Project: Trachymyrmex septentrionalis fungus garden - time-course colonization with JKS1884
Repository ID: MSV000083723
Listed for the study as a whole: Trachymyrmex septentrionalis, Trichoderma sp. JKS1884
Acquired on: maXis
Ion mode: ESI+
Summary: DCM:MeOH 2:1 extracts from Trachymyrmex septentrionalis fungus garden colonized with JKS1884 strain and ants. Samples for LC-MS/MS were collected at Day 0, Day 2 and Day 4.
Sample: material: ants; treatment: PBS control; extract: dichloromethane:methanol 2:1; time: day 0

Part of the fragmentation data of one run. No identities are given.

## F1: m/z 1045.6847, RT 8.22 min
(1045.6837 999)
(957.5923 370)
(885.5705 268)
(958.5967 255)
(1043.6718 205)
(755.4783 167)
(571.3517 166)
(883.5831 150)
(739.4786 140)
(701.4615 129)
(959.6050 128)
(333.2032 123)
(867.5509 121)
(715.4430 119)
(886.5784 119)
(742.4479 118)
(741.4797 118)
(725.4578 117)
(723.4503 117)
(335.2209 115)
(771.5018 112)
(589.5573 109)
(587.3471 107)
(813.4738 107)
(756.4831 107)
(589.3376 103)
(773.4928 100)
(685.3979 99)

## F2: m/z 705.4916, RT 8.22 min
(487.2649 999)
(575.3551 706)
(463.2675 596)
(617.4001 557)
(557.3458 335)
(423.2312 274)
(618.4060 230)
(335.1467 220)
(577.3691 215)
(295.1507 207)
(184.0727 198)
(211.0565 190)
(435.2331 184)
(464.2699 181)
(253.1048 180)
(576.3601 179)
(263.1267 177)
(488.2670 169)
(223.1291 168)
(335.2148 159)
(504.3807 148)
(207.0989 144)
(391.2427 136)
(445.2555 128)
(317.2062 116)
(475.2673 100)
(198.0499 94)
(446.2632 91)

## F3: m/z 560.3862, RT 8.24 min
(403.2018 999)
(347.1399 443)
(459.2627 416)
(404.2069 245)
(515.3273 225)
(460.2674 152)
(291.0798 117)
(348.1418 85)
(516.3330 48)
(405.2057 35)
(177.0929 34)
(461.2705 30)
(292.0764 25)
(448.2707 23)
(215.0483 23)
(349.1445 20)

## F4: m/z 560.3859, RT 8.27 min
(403.2007 999)
(560.3871 687)
(347.1431 471)
(459.2651 375)
(404.2021 333)
(448.2697 314)
(515.3226 239)
(291.0826 169)
(181.1203 138)
(460.2687 137)
(219.1765 110)
(177.0529 97)
(449.2836 95)
(348.1539 88)
(388.2441 87)
(184.8900 80)
(336.1335 76)
(558.3784 73)
(177.0898 72)
(316.1916 67)
(173.1197 64)
(285.1466 63)
(252.1712 62)
(278.1234 62)
(203.0746 57)
(197.0378 57)
(403.1464 57)
(125.0962 55)

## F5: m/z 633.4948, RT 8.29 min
(180.1739 999)
(474.4651 975)
(492.4754 541)
(475.4667 342)
(208.2054 301)
(493.4763 256)
(336.3248 144)
(308.2957 140)
(181.1782 88)
(204.0881 79)
(492.4145 78)
(138.0574 73)
(476.4767 70)
(209.2126 69)
(95.0907 65)
(163.1512 62)
(363.1211 49)
(209.1856 48)
(477.3394 48)
(494.4812 45)
(168.0619 44)
(291.1554 44)
(163.1228 44)
(232.0730 43)
(323.1519 43)
(362.3423 43)
(248.1331 43)
(312.3253 43)

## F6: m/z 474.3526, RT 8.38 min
(474.3542 999)
(362.2240 253)
(267.1917 87)
(430.3693 79)
(156.0308 76)
(472.3107 76)
(251.1055 71)
(307.1139 71)
(231.1390 65)
(355.1785 63)
(288.2018 60)
(167.0721 59)
(289.0440 59)
(307.2413 59)
(193.1600 57)
(249.0276 56)
(363.2061 54)

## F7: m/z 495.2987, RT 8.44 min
(495.2988 999)
(296.3277 18)
(493.5526 16)
(268.3033 16)
(242.2855 12)
(118.9494 11)
(363.1979 10)
(351.3445 9)
(477.5417 8)
(171.0207 8)
(391.2790 8)
(468.3440 8)
(302.2855 7)
(125.1016 7)
(159.1552 7)
(151.1093 7)
(350.3441 7)
(284.8237 7)
(424.4099 7)
(284.3310 7)
(359.2527 7)
(184.0769 6)
(124.0426 6)
(159.0660 6)
(242.1613 6)
(310.8283 6)
(342.3381 6)
(185.9850 6)

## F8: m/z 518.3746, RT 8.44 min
(361.1915 999)
(417.2537 411)
(305.1303 282)
(362.1946 272)
(473.3156 122)
(418.2609 105)
(249.0688 75)
(306.1327 67)
(474.3213 30)
(363.1978 28)

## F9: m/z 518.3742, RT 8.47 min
(361.1906 999)
(305.1303 287)
(417.2546 258)
(362.2002 185)
(473.3149 121)
(418.2572 66)
(306.1360 57)
(249.0721 50)
(270.3211 46)
(233.1207 46)
(147.1247 42)
(515.3989 37)
(214.9841 36)
(146.1144 35)
(404.2267 34)
(211.0992 31)
(298.3115 31)
(155.0332 31)
(475.3189 30)
(516.5443 27)
(183.1327 26)
(338.3732 26)
(390.2927 26)
(199.0743 25)
(307.1004 25)

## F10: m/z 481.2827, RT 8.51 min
(481.2828 999)
(256.2986 56)
(284.3317 21)
(328.3591 20)
(257.2956 17)
(228.2690 15)
(255.0757 15)
(296.3180 14)
(214.0617 12)
(423.8575 12)
(400.3813 12)
(126.9833 11)
(139.1134 11)
(363.1114 10)
(176.1125 10)
(240.2357 10)
(479.3663 10)
(200.2383 10)
(424.4084 10)
(254.1462 9)
(270.3057 9)

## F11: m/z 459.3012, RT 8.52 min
(291.1146 999)
(235.0523 866)
(347.1751 708)
(348.1795 201)
(292.1164 138)
(236.0535 98)
(403.2355 53)
(159.0210 36)
(147.1068 35)
(457.3513 32)
(217.1354 26)
(133.1015 23)
(118.0567 21)
(291.0410 21)
(237.0591 21)

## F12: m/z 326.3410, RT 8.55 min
(326.3391 999)
(284.2975 53)
(324.3291 47)
(200.2004 33)
(117.0412 22)
(102.0944 20)
(181.1231 18)
(185.0846 18)
(237.1100 18)
(206.1952 18)
(289.2910 17)
(186.2232 17)
(131.1280 17)
(101.0756 17)
(109.1021 16)
(308.3319 16)
(156.0206 16)
(244.1385 16)
(309.2902 16)
(105.0749 15)
(201.2036 15)
(283.1599 14)
(219.0504 14)
(272.1393 14)
(130.1221 14)

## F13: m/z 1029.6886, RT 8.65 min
(941.6021 999)
(1029.6862 614)
(942.6016 563)
(781.4854 378)
(853.5047 317)
(335.2155 310)
(629.3710 278)
(943.6069 244)
(669.3929 218)
(854.4996 186)
(924.5868 185)
(643.3990 184)
(655.3841 181)
(923.5892 180)
(753.4904 179)
(869.5461 175)
(795.5081 171)
(699.4749 168)
(445.2639 167)
(405.2227 166)
(777.4871 165)
(757.4861 158)
(779.4797 153)
(641.3691 151)
(715.4647 150)
(765.4960 150)
(503.2876 146)
(717.4550 146)

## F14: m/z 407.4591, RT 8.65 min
(188.1067 999)
(350.2831 800)
(366.3166 697)
(160.1120 523)
(390.3174 509)
(242.1604 483)
(143.0812 372)
(364.3003 354)
(267.1726 335)
(145.0886 324)
(251.1334 317)
(172.1043 310)
(351.2819 288)
(195.1214 280)
(378.2937 280)
(125.0586 265)
(109.0732 262)
(220.1736 262)
(367.3163 262)
(238.1763 254)
(324.2348 254)
(168.1710 251)
(325.2231 247)
(230.9606 243)
(223.0700 236)
(347.2427 232)
(211.1102 221)
(250.0791 221)

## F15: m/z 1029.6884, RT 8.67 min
(1029.6874 999)
(941.5971 875)
(629.3618 477)
(643.3823 438)
(942.5990 436)
(943.5994 381)
(795.4988 379)
(335.2156 356)
(781.4819 322)
(853.5153 314)
(415.2392 290)
(613.3771 285)
(717.4494 280)
(515.3376 272)
(628.3917 269)
(587.3465 257)
(445.2509 255)
(756.4738 255)
(711.4385 251)
(333.2081 246)
(655.3860 238)
(627.3745 236)
(811.5738 234)
(739.4879 225)
(603.3621 224)
(630.3774 222)
(461.2504 220)
(599.3501 215)

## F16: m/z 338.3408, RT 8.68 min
(338.3396 999)
(184.0685 92)
(97.1049 69)
(321.3088 68)
(97.0686 65)
(296.3248 57)
(114.0891 55)
(100.0747 48)
(279.1562 46)
(111.1207 43)
(142.1256 36)
(267.2682 35)
(113.0863 33)
(110.1026 33)
(96.0841 31)
(128.1110 31)
(226.2120 28)
(135.1193 26)
(198.2237 26)
(280.2709 25)
(201.1664 25)
(95.0925 25)
(180.1709 25)
(185.0707 25)
(208.2048 25)
(336.1940 24)
(206.1983 24)
(250.0663 24)

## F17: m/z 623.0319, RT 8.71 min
(540.0052 999)
(623.0312 881)
(477.9878 385)
(558.0168 300)
(393.9689 253)
(475.9929 225)
(455.9860 186)
(413.9763 145)
(415.9698 142)
(331.9531 117)
(541.0083 104)
(351.9624 87)
(457.9814 77)
(478.9919 62)
(289.9416 55)
(373.9654 52)
(353.9532 50)
(125.9940 47)
(291.9368 46)
(329.9577 44)
(287.9477 42)
(559.0198 40)
(269.9352 40)
(395.9678 38)
(349.9627 37)
(290.9252 35)

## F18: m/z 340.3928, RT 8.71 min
(340.3920 999)
(338.3409 152)
(111.1193 18)
(123.0467 14)
(110.1001 14)
(135.1183 13)
(303.2988 13)
(97.0691 12)
(128.1096 11)
(177.1732 11)
(257.2668 10)
(298.3229 10)
(296.3320 10)
(320.3250 10)
(102.0882 10)
(280.2729 9)
(114.1220 9)
(196.1864 9)
(97.0962 9)
(125.0954 9)
(97.0497 9)
(256.2582 9)
(180.1740 8)
(149.0572 8)
(223.1999 8)
(121.1035 7)
(198.1815 7)
(280.3174 7)

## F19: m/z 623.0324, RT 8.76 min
(540.0059 999)
(623.0317 855)
(477.9886 360)
(558.0164 320)
(475.9926 205)
(393.9687 200)
(455.9880 176)
(413.9749 121)
(331.9542 119)
(415.9712 117)
(541.0090 105)
(351.9602 96)
(289.9431 60)
(353.9573 55)
(478.9868 49)
(457.9816 45)
(333.9507 42)
(291.9410 41)
(395.9662 39)
(290.9286 38)
(287.9481 38)
(269.9363 37)
(373.9647 35)
(125.9924 34)

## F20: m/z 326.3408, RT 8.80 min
(326.3407 999)
(284.2903 27)
(284.3362 27)
(324.3702 18)
(141.0455 14)
(238.1159 14)
(153.0272 13)
(310.3054 13)
(111.1195 13)
(147.1219 13)
(211.0955 12)
(285.1300 12)
(178.1958 12)
(130.1201 11)
(263.1649 11)
(218.8816 10)
(256.2636 10)
(135.1178 10)

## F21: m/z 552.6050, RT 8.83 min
(552.6046 999)
(550.6203 691)
(296.3289 514)
(296.2548 162)
(267.2657 136)
(282.2789 106)
(284.3311 85)
(297.3295 77)
(240.2695 56)
(535.5980 48)
(295.2896 46)
(268.2688 45)
(300.3211 43)
(314.3090 43)
(299.3010 40)
(536.4764 39)
(125.1372 38)
(181.0944 37)
(107.0740 37)
(281.2932 36)
(283.2838 36)
(299.0715 36)
(300.2887 36)
(457.3175 35)
(464.3471 33)
(209.1085 33)
(225.0572 32)
(267.2262 32)

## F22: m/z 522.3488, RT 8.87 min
(296.3317 999)
(184.0749 781)
(520.5855 760)
(270.3187 557)
(365.1694 503)
(282.3128 467)
(256.3007 432)
(268.2943 367)
(378.3656 325)
(240.2566 314)
(183.0065 289)
(101.0640 253)
(197.0778 250)
(199.1903 250)
(290.1343 250)
(419.2401 246)
(354.4109 239)
(109.1033 225)
(162.9111 225)
(309.1159 221)
(97.0822 218)
(119.0826 218)
(112.1174 214)
(235.1346 214)
(506.5581 211)
(385.1999 203)
(287.1798 200)
(368.3430 200)

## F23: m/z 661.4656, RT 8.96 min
(661.4652 999)
(206.1895 456)
(489.3577 373)
(405.2227 266)
(195.0990 257)
(109.1050 126)
(500.4781 125)
(490.3583 123)
(234.2186 95)
(207.1965 82)
(501.4838 73)
(467.3666 68)
(119.0907 61)
(406.2239 61)
(207.1778 52)
(551.3473 48)
(110.1104 44)
(468.3764 43)
(383.2462 37)
(495.2751 35)
(105.0760 31)
(108.0833 31)
(174.1211 29)
(155.1070 28)
(123.1209 27)
(173.1181 26)
(121.0885 24)
(165.1634 24)

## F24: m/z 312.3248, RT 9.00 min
(312.3249 999)
(294.3135 152)
(295.3211 33)
(95.0900 32)
(310.3095 27)
(266.2675 14)
(112.1171 11)
(98.0952 11)
(102.0975 11)
(168.1830 11)
(266.2914 10)
(136.0856 10)
(296.3278 10)
(159.1199 9)
(253.1410 9)
(113.0625 9)
(210.2106 9)
(266.2029 8)
(208.1168 8)
(223.0835 8)
(151.1787 8)
(243.1003 8)
(161.0898 8)
(186.1840 8)
(204.9113 8)
(154.1542 8)
(125.1285 7)
(207.0324 7)

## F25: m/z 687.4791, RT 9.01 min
(687.4755 999)
(405.2260 455)
(515.3754 316)
(493.3895 205)
(685.4487 174)
(384.2434 93)
(195.1002 88)
(516.3695 76)
(191.1058 72)
(173.0811 70)
(645.3884 68)
(277.2179 67)
(225.0516 66)
(173.1300 65)
(658.3670 63)
(244.0860 61)
(189.1435 60)
(173.1026 60)
(332.2222 58)
(349.2492 57)
(360.0368 57)
(517.3712 55)
(133.1024 54)
(493.2698 54)
(295.1464 53)
(139.1566 52)
(519.3865 52)
(367.2166 51)

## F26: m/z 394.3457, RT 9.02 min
(394.3457 999)
(134.0987 181)
(323.2615 72)
(322.2540 28)
(135.0975 23)
(354.3716 15)
(337.3133 13)
(184.8850 12)
(200.2458 12)
(241.1999 12)
(284.3428 12)
(189.1649 11)
(378.3010 10)
(271.1967 10)
(304.2245 10)
(324.2617 10)
(351.1631 10)
(107.0829 9)
(306.3233 9)
(228.2686 8)
(339.3839 8)

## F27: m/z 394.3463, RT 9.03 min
(394.3450 999)
(134.0981 121)
(323.2571 113)
(255.2175 66)
(284.3296 66)
(200.2368 59)
(354.3745 56)
(379.3094 52)
(339.3889 42)
(151.1450 40)
(266.3052 38)
(257.2265 36)
(215.1709 35)
(301.2710 35)
(213.1640 33)
(177.0897 32)
(228.2703 32)
(164.0574 31)
(256.3114 31)
(225.1566 31)
(135.0866 30)
(190.1667 30)
(295.2366 29)
(280.1591 29)
(392.2880 29)

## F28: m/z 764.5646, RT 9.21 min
(764.5643 999)
(706.6265 68)
(623.5029 40)
(184.0765 40)
(337.2650 38)
(707.6342 36)
(708.6435 26)
(104.1117 21)
(109.1034 15)
(165.1266 13)
(426.2570 13)
(201.0355 12)
(185.0764 11)
(205.2055 11)
(245.1205 11)
(260.2033 11)
(378.3104 11)
(242.1624 11)
(707.4311 11)
(488.3372 10)
(493.3749 10)
(624.5039 10)
(183.8775 10)
(506.3924 10)
(279.2284 10)
(121.1045 10)
(137.0989 10)
(311.2875 10)

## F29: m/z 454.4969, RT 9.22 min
(300.3252 999)
(187.0377 198)
(452.5173 166)
(301.3318 158)
(282.3139 60)
(188.0364 42)
(99.1213 25)
(131.1007 25)
(122.0234 24)
(269.3086 23)
(140.0690 21)
(95.0908 21)
(304.3205 21)

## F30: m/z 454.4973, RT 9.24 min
(300.3259 999)
(282.3138 163)
(452.5217 162)
(301.3279 154)
(187.0377 78)
(284.3273 41)
(328.3514 28)
(171.0162 25)
(300.2828 22)
(302.3547 22)

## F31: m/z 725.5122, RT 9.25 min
(206.1906 999)
(567.3206 257)
(234.2206 234)
(623.3839 228)
(544.5122 225)
(207.1918 220)
(337.2703 207)
(679.4464 204)
(661.4395 202)
(549.3079 189)
(605.3759 166)
(495.2593 146)
(511.2599 145)
(680.4535 128)
(545.5040 120)
(607.3904 103)
(624.3884 98)
(662.4384 94)
(493.2478 81)
(568.3226 80)
(439.2076 79)
(551.3289 75)
(109.1048 70)
(512.2548 70)
(496.2697 65)
(335.2584 59)
(606.3721 56)
(264.2662 45)

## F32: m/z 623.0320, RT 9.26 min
(540.0048 999)
(623.0318 945)
(477.9877 378)
(558.0165 349)
(475.9932 222)
(393.9704 210)
(455.9859 206)
(413.9765 162)
(415.9709 140)
(541.0068 119)
(331.9534 113)
(351.9606 79)
(289.9413 59)
(457.9804 51)
(353.9557 48)
(478.9866 48)
(559.0141 46)
(291.9376 45)
(329.9602 44)
(290.9288 43)
(373.9623 42)
(269.9389 36)

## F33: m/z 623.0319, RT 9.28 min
(623.0306 999)
(540.0053 977)
(477.9882 383)
(558.0125 261)
(455.9873 203)
(475.9936 202)
(393.9696 201)
(413.9761 149)
(541.0062 123)
(415.9714 119)
(331.9538 103)
(289.9431 72)
(457.9820 72)
(351.9608 59)
(478.9839 53)
(353.9556 49)
(269.9359 43)
(395.9651 43)
(333.9480 42)
(290.9293 41)
(373.9627 38)
(329.9569 37)
(352.9488 36)
(291.9415 35)

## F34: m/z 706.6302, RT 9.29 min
(706.6299 999)
(495.2670 106)
(551.3294 84)
(605.3793 54)
(607.3880 51)
(661.4359 45)
(184.0704 31)
(549.3125 28)
(247.1593 26)
(248.1309 26)
(608.3958 26)
(663.4608 24)
(439.2252 23)
(173.1363 22)
(663.4261 22)
(427.3252 22)
(661.4760 22)
(664.4481 22)
(703.4434 22)
(137.1339 21)
(340.3927 21)
(593.3400 21)
(495.3113 20)
(536.6124 19)
(704.6341 18)
(217.9878 18)
(353.2272 18)
(355.0826 18)

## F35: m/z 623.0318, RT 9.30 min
(623.0311 999)
(540.0065 985)
(477.9886 425)
(558.0150 311)
(393.9697 221)
(455.9881 203)
(475.9924 196)
(413.9773 168)
(415.9727 140)
(541.0059 137)
(331.9545 113)
(351.9594 100)
(353.9553 61)
(457.9821 61)
(289.9437 57)
(287.9483 56)
(329.9532 51)
(478.9858 48)
(395.9675 45)
(349.9663 43)
(602.0256 42)
(269.9388 41)
(373.9626 41)
(391.9710 37)
(559.0186 36)

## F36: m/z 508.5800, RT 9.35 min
(508.5797 999)
(356.3878 159)
(180.1764 98)
(357.3891 30)
(208.2065 22)
(284.3311 21)
(198.1889 18)
(506.5670 17)
(256.2973 17)
(338.3787 16)
(168.1765 13)
(285.3303 9)
(340.3884 7)
(314.2977 6)
(257.3025 6)
(196.2067 6)
(181.1735 6)
(364.3904 5)

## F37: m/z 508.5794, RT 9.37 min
(508.5797 999)
(356.3868 137)
(180.1763 104)
(256.2971 39)
(284.3314 35)
(357.3907 31)
(506.5634 16)
(168.1793 13)
(198.1851 13)
(181.1796 10)
(208.2039 10)
(285.3289 8)
(340.3948 7)
(257.3126 6)
(338.3731 6)
(193.1771 5)

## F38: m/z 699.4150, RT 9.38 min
(699.4134 999)
(311.2949 44)
(317.2040 35)
(109.1040 30)
(265.0965 24)
(697.4511 23)
(282.2826 22)
(271.1927 21)
(211.0566 21)
(133.1063 21)
(295.2086 20)
(514.4519 20)
(133.0669 19)
(123.1216 19)
(355.0610 18)
(179.1761 18)
(528.3301 18)
(269.2441 18)
(345.2243 17)
(165.0878 16)
(223.0595 16)
(274.2854 16)
(473.3829 16)
(119.0834 16)
(128.0133 15)
(258.2025 15)
(175.0723 15)
(241.0845 15)

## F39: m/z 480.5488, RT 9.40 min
(480.5489 999)
(328.3529 101)
(356.3817 53)
(340.3871 33)
(98.9896 27)
(245.2642 27)
(256.2924 26)
(145.0534 25)
(272.2497 25)
(270.3188 24)
(329.3496 24)
(177.1376 23)
(213.0969 21)
(205.1200 21)
(311.3521 21)
(179.1105 20)
(200.2289 20)
(435.3598 20)
(123.1132 19)
(379.3813 19)
(357.3748 19)

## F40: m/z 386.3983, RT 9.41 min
(284.3296 999)
(300.3268 899)
(282.3158 578)
(301.3288 214)
(338.3738 196)
(285.3321 142)
(386.3944 103)
(283.3190 87)
(368.3900 85)
(369.3896 78)
(339.3768 74)
(187.1483 54)
(296.3305 47)
(254.2911 39)
(267.2722 38)
(198.2219 37)
(328.3622 35)
(280.3120 34)
(116.1083 32)
(168.0605 32)
(161.1395 30)
(109.1052 29)
(144.0451 29)
(240.2645 28)
(324.3374 28)
(356.1547 28)

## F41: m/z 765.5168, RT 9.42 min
(765.5123 999)
(184.0756 317)
(511.2833 241)
(308.1456 238)
(509.2723 220)
(706.6321 196)
(707.6306 108)
(510.2724 80)
(235.1703 77)
(313.2729 67)
(762.5780 64)
(551.4865 62)
(381.2232 56)
(483.2919 53)
(366.1657 52)
(236.2386 51)
(508.3610 51)
(589.4750 51)
(199.0210 48)
(481.2777 48)
(512.3239 48)
(507.3593 47)
(512.2934 45)
(590.4798 45)
(262.1353 44)
(318.2577 43)
(624.5143 43)
(174.1192 41)

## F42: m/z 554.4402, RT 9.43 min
(552.6038 999)
(296.3299 960)
(123.1211 375)
(551.6255 305)
(551.5939 303)
(297.3330 277)
(534.5926 248)
(138.1277 115)
(284.3337 110)
(300.2875 98)
(300.3246 96)
(161.0143 71)
(535.6132 71)
(282.3075 65)
(163.1130 64)
(328.3684 62)
(272.7948 61)
(267.2935 59)
(268.2935 59)
(282.3369 59)
(173.1064 58)
(380.2503 57)
(281.1294 56)
(310.3441 56)
(427.3302 56)
(107.0834 55)
(327.3709 55)
(267.2626 54)

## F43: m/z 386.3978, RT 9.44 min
(300.3244 999)
(284.3293 920)
(282.3160 867)
(368.3875 265)
(285.3358 223)
(301.3328 170)
(283.3157 163)
(338.3766 115)
(369.3916 84)
(286.3391 60)
(296.3306 57)
(282.2515 45)
(324.3667 44)
(142.1581 40)
(339.3791 32)
(300.2766 29)
(298.3081 28)
(128.1493 26)
(254.2753 23)
(148.1204 23)
(302.3314 23)
(280.2494 22)
(152.0823 21)
(366.3727 20)

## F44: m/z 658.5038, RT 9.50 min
(658.5034 999)
(546.3718 380)
(434.2375 164)
(547.3737 149)
(656.4815 98)
(206.1912 92)
(544.3559 65)
(435.2649 55)
(282.2715 51)
(637.6345 51)
(300.2851 50)
(339.2831 49)
(283.2876 47)
(417.2557 44)
(441.3279 40)
(315.1912 38)
(318.0815 38)
(500.4728 37)
(269.1128 36)
(179.1731 36)
(655.5389 35)
(190.1503 35)
(251.1694 33)
(491.4511 33)
(416.2430 32)
(178.1005 32)
(225.0750 32)
(322.1298 32)

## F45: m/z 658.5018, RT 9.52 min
(658.4987 999)
(546.3839 165)
(434.2590 148)
(206.1881 126)
(547.3695 87)
(179.0700 71)
(451.1977 68)
(403.2457 66)
(656.5201 63)
(234.2169 57)
(353.1088 57)
(155.0984 56)
(302.2973 54)
(450.0397 54)
(291.1151 49)
(195.0595 49)
(161.0905 46)
(656.4976 45)
(129.0528 45)
(135.1224 44)
(501.4834 44)
(617.9839 44)

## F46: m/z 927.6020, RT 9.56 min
(927.6058 999)
(671.3643 75)
(672.3729 47)
(765.5656 44)
(923.0037 37)
(564.5096 28)
(325.2741 26)
(659.3520 26)
(326.2800 26)
(509.2905 25)
(766.5665 23)
(461.3519 22)
(523.4185 22)
(299.0576 22)
(181.0482 19)
(111.1203 19)
(286.2215 19)
(238.2229 18)
(522.4710 18)
(308.0526 17)
(627.5470 17)
(171.1587 16)
(173.1208 16)
(355.0718 16)
(147.0587 16)
(497.3170 16)
(133.1105 16)
(380.3017 16)

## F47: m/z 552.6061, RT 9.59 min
(550.5982 999)
(552.6052 949)
(296.3349 372)
(299.3072 180)
(534.5944 167)
(297.3347 91)
(267.2636 84)
(139.0786 77)
(253.0989 70)
(550.5210 69)
(296.3001 66)
(300.3280 66)
(282.3048 65)
(123.1175 62)
(109.0991 61)
(95.0934 60)
(298.3507 59)
(298.3147 59)
(97.1056 52)
(361.8378 51)
(377.2219 51)
(505.9691 49)
(268.2980 48)
(193.1775 46)
(208.1545 46)
(192.1848 45)
(121.1022 44)
(535.3968 44)

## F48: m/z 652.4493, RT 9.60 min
(495.2657 999)
(551.3267 519)
(439.2042 415)
(496.2682 309)
(607.3911 215)
(552.3329 214)
(440.2084 89)
(608.3967 78)
(383.1391 71)
(553.3397 66)
(497.2714 51)
(300.2927 39)
(327.0740 35)
(384.1440 35)
(149.1002 34)
(354.3714 29)
(498.2861 27)
(609.3886 26)
(299.1674 24)
(115.0821 22)

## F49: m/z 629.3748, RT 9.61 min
(629.3747 999)
(491.4267 62)
(284.2821 57)
(297.3354 49)
(101.0746 42)
(115.0767 39)
(302.3058 37)
(247.2422 35)
(627.5332 35)
(162.0509 34)
(627.4975 34)
(191.1725 33)
(285.0124 33)
(179.0980 33)
(626.3163 33)
(245.2313 32)

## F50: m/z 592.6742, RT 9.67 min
(592.6735 999)
(310.3077 114)
(590.6600 34)
(309.3289 26)
(311.3148 22)
(284.3262 18)
(340.3865 18)
(327.3373 16)
(536.6106 12)
(338.3747 10)
(590.6107 10)
(212.2486 9)
(341.3942 8)
(590.4796 7)
(576.6113 7)
(285.3376 7)
(330.8441 7)
(234.1148 6)
(299.0665 6)
(138.1275 6)
(125.0278 6)
(333.2810 6)
(423.2130 6)
(342.3754 6)
(161.1333 6)
(207.0936 5)
(225.1593 5)
(279.1971 5)

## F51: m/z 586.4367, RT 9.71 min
(474.3112 999)
(418.2503 437)
(475.3116 321)
(530.3757 256)
(362.1865 165)
(419.2518 141)
(531.3784 99)
(586.4348 75)
(476.3175 48)
(306.1257 44)
(324.2049 42)
(363.1913 31)
(342.2127 25)
(558.0341 24)
(420.2543 23)
